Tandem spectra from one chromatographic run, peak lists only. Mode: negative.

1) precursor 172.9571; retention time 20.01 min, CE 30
{"mz": [154.9465, 172.9572],
 "intensity": [100, 13]}

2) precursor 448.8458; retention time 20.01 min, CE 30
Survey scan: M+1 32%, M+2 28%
{"mz": [412.8249],
 "intensity": [100]}

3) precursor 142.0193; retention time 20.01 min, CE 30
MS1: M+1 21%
{"mz": [54.0327, 54.9145, 56.9026, 59.0127, 60.0161, 85.0326, 100.0530, 114.9047],
 "intensity": [32, 30, 34, 100, 75, 29, 29, 33]}

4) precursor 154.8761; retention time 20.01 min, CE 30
{"mz": [59.0127],
 "intensity": [100]}

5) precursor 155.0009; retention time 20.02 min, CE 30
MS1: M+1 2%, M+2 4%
{"mz": [59.0128],
 "intensity": [100]}

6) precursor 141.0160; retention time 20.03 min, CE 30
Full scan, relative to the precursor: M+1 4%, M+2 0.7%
{"mz": [59.0126, 61.5107, 63.7044, 64.0616, 82.3920, 92.7394, 95.6988, 107.2858, 121.1181, 132.4347],
 "intensity": [100, 21, 20, 20, 20, 19, 22, 20, 20, 23]}

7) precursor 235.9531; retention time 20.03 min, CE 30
{"mz": [61.9873],
 "intensity": [100]}

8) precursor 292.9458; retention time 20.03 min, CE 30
{"mz": [232.9244, 274.8809],
 "intensity": [25, 100]}

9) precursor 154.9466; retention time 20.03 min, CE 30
{"mz": [59.0128, 154.9465],
 "intensity": [100, 15]}

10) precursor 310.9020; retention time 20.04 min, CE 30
{"mz": [274.8807, 292.8913],
 "intensity": [100, 54]}

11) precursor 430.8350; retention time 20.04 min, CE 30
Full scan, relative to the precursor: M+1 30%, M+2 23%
{"mz": [412.8247],
 "intensity": [100]}

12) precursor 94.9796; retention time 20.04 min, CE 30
{"mz": [76.9690, 94.9796],
 "intensity": [100, 27]}

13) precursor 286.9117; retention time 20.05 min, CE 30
{"mz": [232.9244],
 "intensity": [100]}

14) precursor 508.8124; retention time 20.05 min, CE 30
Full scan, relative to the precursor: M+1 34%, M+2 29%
{"mz": [412.8241, 490.8019, 508.8126],
 "intensity": [4, 38, 100]}

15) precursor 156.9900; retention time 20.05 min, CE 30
{"mz": [59.0127, 61.0169],
 "intensity": [100, 7]}

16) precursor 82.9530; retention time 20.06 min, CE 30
{"mz": [66.9582, 82.9531],
 "intensity": [4, 100]}

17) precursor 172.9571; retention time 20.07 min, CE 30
{"mz": [154.9465, 172.9571],
 "intensity": [100, 14]}

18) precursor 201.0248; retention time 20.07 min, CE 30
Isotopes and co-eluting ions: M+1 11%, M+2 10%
{"mz": [59.0127, 157.0347, 201.0248],
 "intensity": [100, 11, 28]}

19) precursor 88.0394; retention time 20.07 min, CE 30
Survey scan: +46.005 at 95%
{"mz": [54.0230, 55.2526, 57.8408, 59.4457, 62.4121, 68.5439, 88.0393],
 "intensity": [2, 2, 2, 2, 2, 2, 100]}

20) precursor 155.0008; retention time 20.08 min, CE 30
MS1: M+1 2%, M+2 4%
{"mz": [59.0128],
 "intensity": [100]}

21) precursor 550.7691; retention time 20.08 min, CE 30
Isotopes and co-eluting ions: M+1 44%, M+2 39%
{"mz": [93.9216, 259.7398, 274.8811, 508.8128, 532.7583, 543.7291, 550.7692],
 "intensity": [2, 2, 14, 3, 53, 2, 100]}

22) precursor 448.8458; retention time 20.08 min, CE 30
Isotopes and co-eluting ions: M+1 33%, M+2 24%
{"mz": [412.8250],
 "intensity": [100]}

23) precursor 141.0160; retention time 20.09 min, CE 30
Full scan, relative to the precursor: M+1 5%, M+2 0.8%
{"mz": [59.0127, 96.0510, 96.8954, 126.1481],
 "intensity": [100, 20, 19, 19]}

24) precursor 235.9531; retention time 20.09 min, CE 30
{"mz": [61.9872],
 "intensity": [100]}

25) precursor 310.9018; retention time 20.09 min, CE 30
{"mz": [274.8807, 292.8913],
 "intensity": [100, 53]}

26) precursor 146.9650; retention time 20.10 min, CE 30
{"mz": [53.8575, 57.6300, 57.9132, 61.9872, 138.1865, 138.1925],
 "intensity": [8, 7, 7, 100, 8, 8]}

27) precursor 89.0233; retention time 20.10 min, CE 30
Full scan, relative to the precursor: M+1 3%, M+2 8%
{"mz": [60.9920, 71.0127, 87.0076, 87.0975, 89.0233],
 "intensity": [4, 2, 2, 1, 100]}

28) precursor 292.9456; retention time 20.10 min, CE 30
{"mz": [232.9244, 274.8808],
 "intensity": [25, 100]}

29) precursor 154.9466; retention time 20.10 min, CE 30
{"mz": [59.0127, 154.9465],
 "intensity": [100, 15]}

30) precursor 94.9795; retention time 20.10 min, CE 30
{"mz": [76.9689, 94.9796],
 "intensity": [100, 26]}

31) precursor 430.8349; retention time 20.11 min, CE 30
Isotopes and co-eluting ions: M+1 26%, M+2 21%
{"mz": [412.8248],
 "intensity": [100]}

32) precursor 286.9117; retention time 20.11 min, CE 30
{"mz": [232.9243],
 "intensity": [100]}

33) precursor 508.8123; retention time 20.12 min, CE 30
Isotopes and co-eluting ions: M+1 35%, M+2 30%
{"mz": [412.8244, 490.8017, 508.8124],
 "intensity": [5, 37, 100]}

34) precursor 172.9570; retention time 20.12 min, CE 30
{"mz": [154.9465, 172.9572],
 "intensity": [100, 13]}

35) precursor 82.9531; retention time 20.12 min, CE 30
{"mz": [66.9581, 82.9531],
 "intensity": [4, 100]}

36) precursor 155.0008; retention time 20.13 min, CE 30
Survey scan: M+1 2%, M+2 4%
{"mz": [59.0128],
 "intensity": [100]}

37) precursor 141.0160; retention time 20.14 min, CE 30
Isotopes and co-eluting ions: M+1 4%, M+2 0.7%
{"mz": [55.2251, 59.0128, 59.9180, 70.2992, 76.1706, 77.5082, 77.8280, 93.2812, 111.3392, 121.1194],
 "intensity": [15, 100, 16, 13, 14, 14, 13, 15, 14, 18]}

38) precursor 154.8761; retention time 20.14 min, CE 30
{"mz": [59.0127],
 "intensity": [100]}

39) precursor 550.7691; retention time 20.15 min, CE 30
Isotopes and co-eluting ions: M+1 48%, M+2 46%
{"mz": [192.8714, 226.8866, 226.9005, 274.8806, 300.0353, 312.8158, 407.4315, 460.0312, 532.7591, 550.7693],
 "intensity": [2, 4, 4, 12, 4, 2, 2, 2, 53, 100]}

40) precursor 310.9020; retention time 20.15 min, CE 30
{"mz": [274.8809, 292.8914],
 "intensity": [100, 57]}

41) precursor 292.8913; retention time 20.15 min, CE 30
{"mz": [232.9245, 274.8810, 292.8915],
 "intensity": [26, 100, 25]}

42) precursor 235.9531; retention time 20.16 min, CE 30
{"mz": [61.9873],
 "intensity": [100]}

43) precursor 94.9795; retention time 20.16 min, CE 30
{"mz": [76.9690, 94.9796],
 "intensity": [100, 26]}

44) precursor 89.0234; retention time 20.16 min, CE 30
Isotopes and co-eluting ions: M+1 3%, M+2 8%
{"mz": [51.0714, 60.9921, 71.0128, 89.0234],
 "intensity": [1, 4, 2, 100]}

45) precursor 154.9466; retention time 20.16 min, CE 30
{"mz": [59.0128, 154.9467],
 "intensity": [100, 15]}

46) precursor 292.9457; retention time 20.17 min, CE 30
{"mz": [232.9244, 274.8808],
 "intensity": [25, 100]}

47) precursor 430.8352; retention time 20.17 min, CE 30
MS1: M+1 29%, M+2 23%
{"mz": [412.8247],
 "intensity": [100]}

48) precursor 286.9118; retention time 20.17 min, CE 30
{"mz": [232.9243],
 "intensity": [100]}

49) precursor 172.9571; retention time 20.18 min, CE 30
{"mz": [154.9465, 172.9572],
 "intensity": [100, 13]}

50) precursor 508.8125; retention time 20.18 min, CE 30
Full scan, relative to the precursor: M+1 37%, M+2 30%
{"mz": [412.8248, 490.8018, 508.8127],
 "intensity": [4, 39, 100]}

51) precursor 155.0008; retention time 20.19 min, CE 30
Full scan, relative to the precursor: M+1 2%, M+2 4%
{"mz": [59.0128],
 "intensity": [100]}

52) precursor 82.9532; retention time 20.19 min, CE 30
{"mz": [66.9581, 82.9531],
 "intensity": [4, 100]}

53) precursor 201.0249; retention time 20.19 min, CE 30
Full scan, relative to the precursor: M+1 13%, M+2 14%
{"mz": [59.0128, 157.0348, 201.0249],
 "intensity": [100, 11, 29]}

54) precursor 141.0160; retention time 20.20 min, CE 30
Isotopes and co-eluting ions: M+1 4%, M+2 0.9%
{"mz": [59.0127, 75.8830, 85.8853, 107.9241],
 "intensity": [100, 15, 17, 15]}

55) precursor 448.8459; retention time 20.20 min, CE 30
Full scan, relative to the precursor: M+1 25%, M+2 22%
{"mz": [412.8250],
 "intensity": [100]}

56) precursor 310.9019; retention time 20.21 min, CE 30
{"mz": [274.8809, 292.8915],
 "intensity": [100, 56]}

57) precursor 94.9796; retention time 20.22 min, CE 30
{"mz": [76.9690, 94.9796],
 "intensity": [100, 25]}

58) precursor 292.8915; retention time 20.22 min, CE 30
{"mz": [232.9244, 274.8809, 292.8914],
 "intensity": [25, 100, 25]}

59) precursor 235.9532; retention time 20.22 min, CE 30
{"mz": [61.9873],
 "intensity": [100]}

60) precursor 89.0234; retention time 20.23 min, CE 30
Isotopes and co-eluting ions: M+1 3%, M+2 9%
{"mz": [59.0668, 60.9920, 71.0127, 73.0000, 89.0234],
 "intensity": [1, 2, 3, 2, 100]}

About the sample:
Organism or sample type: Mus musculus
Acquired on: Thermo Q Exactive HF-X Orbitrap
Genotype: wild type
Material: Liver
Extract: acetonitrile/methanol/water 4/4/2
Treatment: fed (control)
Method: HILIC negative mode
Study: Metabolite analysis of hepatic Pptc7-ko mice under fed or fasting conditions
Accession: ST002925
